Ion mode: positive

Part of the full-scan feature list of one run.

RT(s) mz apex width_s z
1061 716.674 3.5e1 5 -
1061 741.871 3.3e1 5 -
1061 839.816 2.4e1 3 -
1061 583.581 4.3e1 4 -
1061 741.857 4.2e1 8 -
1061 656.591 4.1e1 8 -
1061 506.459 3.8e1 8 -
1061 938.759 3.2e1 3 -
1061 541.546 3.1e1 4 -
1061 945.817 2.7e1 11 -
1061 686.434 2.5e1 4 -
1061 797.654 2.4e1 3 -
1061 715.656 2.1e1 7 -
1062 678.670 6.9e1 7 -
1062 663.640 4.6e1 12 -
1062 605.886 3.9e1 5 -
1062 598.622 3.6e1 4 -
1062 699.627 2.7e1 5 -
1062 673.637 2.6e1 4 -
1062 243.937 1.8e1 4 -
1062 762.768 1.7e1 5 -
1062 613.538 3.5e1 7 -
1062 518.457 3.3e1 3 -
1062 547.476 3.2e1 6 -
1062 760.783 2.7e1 6 -
1062 468.447 2.7e1 4 -
1062 500.506 2.0e1 6 -
1063 526.523 6.0e1 6 -
1063 561.498 4.1e1 6 -
1063 573.501 3.8e1 4 -
1063 484.490 2.4e1 6 -
1063 517.443 2.1e1 4 -
1063 583.478 1.9e1 4 -
1063 393.292 1.7e1 7 -
1063 470.466 1.7e1 4 -
1063 690.676 5.6e1 7 -
1063 628.564 5.2e1 11 -
1063 591.546 4.9e1 6 -
1063 556.565 3.9e1 7 -
1063 680.693 3.8e1 6 -
1063 679.676 3.3e1 7 -
1063 613.519 3.1e1 5 -
1063 443.331 1.9e1 3 -
1064 579.541 6.7e1 6 -
1064 652.658 6.4e1 9 -
1064 553.537 5.3e1 24 -
1064 537.502 5.0e1 5 -
1064 512.502 4.7e1 2 -
1064 684.626 4.2e1 8 -
1064 569.582 3.1e1 4 -
1064 545.475 2.5e1 6 -
1064 672.619 5.5e1 6 -
1064 600.536 5.1e1 10 -
1064 535.484 4.4e1 4 -
1064 704.697 4.4e1 4 -
1064 702.659 4.1e1 5 -
1064 508.473 3.7e1 5 -
1064 523.489 3.2e1 5 -
1064 514.522 2.9e1 4 -
1064 666.566 2.5e1 4 -
1064 764.498 1.2e1 4 -
1065 581.573 5.4e1 7 -
1065 700.652 4.6e1 8 -
1065 677.649 4.2e1 10 -
1065 597.602 4.0e1 7 -
1065 482.465 2.5e1 4 -
1065 647.622 5.1e1 9 -
1065 682.609 3.3e1 4 -
1065 421.326 2.7e1 5 -
1066 609.595 6.9e1 4 -
1066 548.499 6.5e1 3 -
1066 526.515 5.9e1 3 1
1066 661.626 5.0e1 2 -
1066 720.730 2.9e1 5 -
1066 1091.697 1.3e1 4 -
1066 588.533 6.6e1 4 -
1066 658.603 6.3e1 5 1
1066 591.551 5.6e1 3 -
1066 603.548 4.9e1 9 -
1066 687.644 4.4e1 5 -
1066 511.489 2.9e1 8 -
1066 740.679 2.0e1 6 -
1067 520.477 4.6e1 12 -
1067 533.474 3.1e1 2 -
1068 546.489 5.2e1 10 -
1068 510.486 4.8e1 4 -
1068 702.677 4.5e1 3 -
1068 532.470 3.7e1 3 -
1068 480.438 2.4e1 10 -
1068 313.235 1.6e1 5 -
1068 666.663 6.0e1 8 -
1069 639.648 3.9e1 3 -
1069 103.503 5.7e1 3 -
1069 487.809 5.3e1 5 -
1069 641.658 2.4e1 5 -
1070 139.924 5.5e1 3 -
1070 127.964 2.3e1 3 -
1070 165.982 6.7e1 5 -
1070 259.877 5.9e1 6 -
1070 157.999 4.0e1 4 -
1070 108.963 2.5e1 4 -
1071 358.805 4.9e1 5 -
1071 147.965 4.7e1 4 -
1072 159.963 5.8e1 3 -
1072 239.885 4.7e1 7 -
1072 163.987 3.1e1 5 -
1072 328.888 3.8e1 4 -
1072 452.790 1.6e1 3 -
1073 213.887 6.3e1 6 -
1073 294.861 4.2e1 5 -
1073 139.920 2.3e1 2 -
1074 265.861 3.0e1 3 -
1074 291.862 1.8e1 4 -
1074 160.950 3.8e1 3 -
1074 129.953 3.2e1 4 -
1074 200.968 2.1e1 5 -
1075 320.865 5.0e1 4 -
1075 391.775 1.4e1 3 -
1075 304.886 5.8e1 5 -
1075 126.957 3.3e1 4 -
1075 480.708 2.4e1 5 -
1075 409.769 2.0e1 3 -
1075 187.955 1.9e1 3 -
1076 169.976 7.1e1 5 -
1076 287.882 6.6e1 4 -
1076 171.989 5.5e1 8 -
1076 263.856 4.1e1 4 -
1076 110.517 3.8e1 9 -
1076 131.971 2.3e1 4 -
1076 127.454 2.2e1 12 -
1076 109.019 1.9e1 13 -
1076 115.964 4.0e1 11 -
1076 232.932 2.5e1 2 -
1076 136.460 2.0e1 11 -
1076 533.690 1.8e1 4 -
1076 418.782 1.7e1 5 -
1076 105.959 1.2e1 7 -
1077 149.953 6.8e1 7 -
1077 112.957 6.5e1 12 -
1077 146.976 3.6e1 6 -
1077 126.961 3.5e1 4 -
1077 127.963 2.0e1 9 -
1077 573.655 1.1e1 5 -
1078 305.862 5.5e1 4 -
1078 455.763 3.2e1 2 -
1078 125.465 2.6e1 3 -
1078 307.849 2.0e1 4 -
1078 124.957 1.6e1 2 -
1078 103.954 1.4e1 4 -
1078 654.619 1.8e1 6 -
1078 174.951 1.4e1 7 -
1079 410.767 3.0e1 5 -
1079 457.743 2.1e1 4 -
1079 537.690 1.9e1 3 -
1079 185.910 1.7e1 5 -
1079 169.975 5.0e1 7 -
1079 125.469 2.9e1 6 -
1079 332.874 1.7e1 3 -
1080 338.839 6.7e1 10 -
1080 293.845 4.3e1 4 -
1080 311.833 1.4e1 5 -
1080 531.734 2.5e1 7 -
1080 412.752 2.4e1 5 -
1080 539.701 1.8e1 6 -
1080 484.804 1.4e1 5 -
1081 142.961 7.1e1 4 -
1081 185.957 4.1e1 4 -
1081 117.936 3.0e1 7 -
1081 148.468 1.5e1 7 -
1081 165.444 4.6e1 15 -
1081 263.863 2.3e1 7 -
1081 576.653 2.1e1 3 -
1081 206.428 1.9e1 8 -
1081 187.953 1.6e1 4 -
1082 171.990 4.9e1 8 -
1082 185.915 3.4e1 5 -
1082 156.966 3.2e1 12 -
1082 503.729 2.2e1 6 -
1082 310.845 5.2e1 5 -
1082 455.755 2.7e1 8 -
1082 122.962 1.7e1 4 -
1083 114.966 6.9e1 13 -
1083 309.842 2.6e1 4 -
1083 507.736 1.5e1 5 -
1084 131.969 3.0e1 14 -
1084 133.969 3.0e1 9 -
1085 414.738 6.3e1 12 -
1085 291.849 1.7e1 6 -
1085 108.958 1.3e1 9 -
1085 115.966 4.4e1 3 -
1085 408.779 3.1e1 5 -
1086 159.964 6.5e1 19 -
1086 293.843 6.2e1 6 -
1086 408.785 3.3e1 5 -
1086 410.764 3.5e1 10 -
1086 363.781 2.6e1 11 -
1086 336.862 2.0e1 5 -
1086 369.731 1.2e1 2 -
1087 234.946 5.5e1 10 -
1087 122.966 1.3e1 5 -
1087 112.016 2.0e1 3 -
1087 427.772 1.8e1 2 -
1087 560.653 1.2e1 4 -
1088 263.859 3.3e1 10 -
1088 144.930 1.5e1 9 -
1088 142.959 6.8e1 6 -
1088 276.889 2.4e1 4 -
1089 117.932 2.7e1 8 -
1089 455.749 1.5e1 3 -
1089 139.962 6.3e1 20 -
1089 241.881 2.1e1 8 -
1090 408.774 2.9e1 5 -
1090 236.941 1.7e1 3 -
1090 115.962 3.7e1 7 -
1090 275.885 3.0e1 3 -
1091 338.836 4.6e1 6 -
1091 145.932 4.5e1 13 -
1091 151.940 1.5e1 3 -
1091 293.845 4.6e1 7 -
1091 235.867 1.2e1 5 -
1092 149.949 1.7e1 5 -
1093 334.868 3.3e1 2 -
1093 143.958 3.5e1 4 -
1093 336.840 1.2e1 5 -
1094 139.959 4.3e1 6 -
1094 112.952 2.5e1 4 -
1095 287.875 2.4e1 4 -
1095 415.747 1.6e1 5 -
1096 338.839 3.7e1 10 -
1096 260.870 1.3e1 3 -
1096 311.843 1.3e1 5 -
1096 398.753 1.2e1 3 -
1096 131.928 1.1e1 5 -
1097 263.864 2.7e1 5 -
1097 408.773 2.5e1 6 -
1098 142.959 4.9e1 22 -
1099 159.964 4.9e1 5 -
1100 117.935 3.2e1 16 -
1100 276.893 1.6e1 4 -
1100 146.934 1.2e1 4 -
1100 115.957 2.2e1 3 -
1101 259.879 1.2e1 5 -
1102 241.885 1.7e1 4 -
1103 293.840 2.0e1 9 -
1104 143.953 4.3e1 3 -
1104 263.862 2.2e1 3 -
1104 408.781 2.2e1 6 -
1104 112.955 2.1e1 12 -
1104 143.960 3.7e1 9 -
1105 193.918 4.5e1 12 -
1106 114.965 3.4e1 20 -
1106 156.965 1.2e1 7 -
1107 139.959 3.4e1 5 -
1107 111.967 2.4e1 6 -
1109 258.879 4.8e1 12 -
1109 146.941 1.6e1 4 -
1110 115.965 1.8e1 6 -
1110 363.784 1.3e1 7 -
1110 143.956 3.3e1 4 -
1111 154.983 1.7e1 6 -
1113 246.861 2.8e1 9 -
1114 310.837 1.3e1 10 -
1114 111.966 2.2e1 5 -
1114 100.927 1.7e1 3 -
1114 262.855 1.4e1 6 -
1115 135.941 2.0e1 7 -
1115 414.741 1.9e1 6 -
1115 159.963 2.7e1 15 -
1115 263.867 2.5e1 6 -
1117 163.937 1.2e1 9 -
1118 303.877 1.2e1 4 -
1118 195.910 1.1e1 2 -
1121 145.930 4.1e1 4 -
1122 130.964 5.1e1 9 -
1123 139.961 3.0e1 9 -
1124 414.746 1.8e1 4 -
1124 100.931 1.7e1 4 -
1124 117.935 3.7e1 16 -
1124 107.950 2.3e1 17 -
1125 135.945 2.5e1 8 -
1125 146.935 2.4e1 19 -
1125 143.956 4.0e1 14 -
1125 112.956 1.4e1 12 -
1129 142.961 2.6e1 8 -
1129 145.925 3.5e1 4 -
1131 118.941 4.8e1 59 -
1131 135.941 2.5e1 5 -
1132 143.954 3.2e1 6 -
1133 146.938 2.0e1 4 -
1134 130.965 4.6e1 31 -
1136 246.864 1.4e1 7 -
1137 263.868 1.5e1 6 -
1137 163.940 1.4e1 6 -
1138 139.964 2.4e1 5 -
1138 145.929 4.3e1 9 -
1139 143.956 2.9e1 3 -
1139 142.957 1.9e1 8 -
1139 195.910 1.2e1 6 -
1141 117.934 4.3e1 37 -
1143 186.956 3.1e1 4 -
1144 107.948 2.0e1 15 -
1144 128.951 5.0e1 11 -
1146 145.932 4.9e1 6 -
1146 135.945 3.4e1 11 -
1147 241.884 1.5e1 4 -
1149 182.966 1.4e1 3 -
1152 159.964 1.6e1 8 -
1153 186.954 2.7e1 12 -
1153 139.962 1.6e1 7 -
1155 113.962 5.5e1 15 -
1156 100.932 1.2e1 8 -
1159 142.959 1.8e1 7 -
1160 143.956 2.9e1 5 -
1162 145.931 5.5e1 4 -
1162 262.859 1.2e1 5 -
1164 139.958 1.3e1 8 -
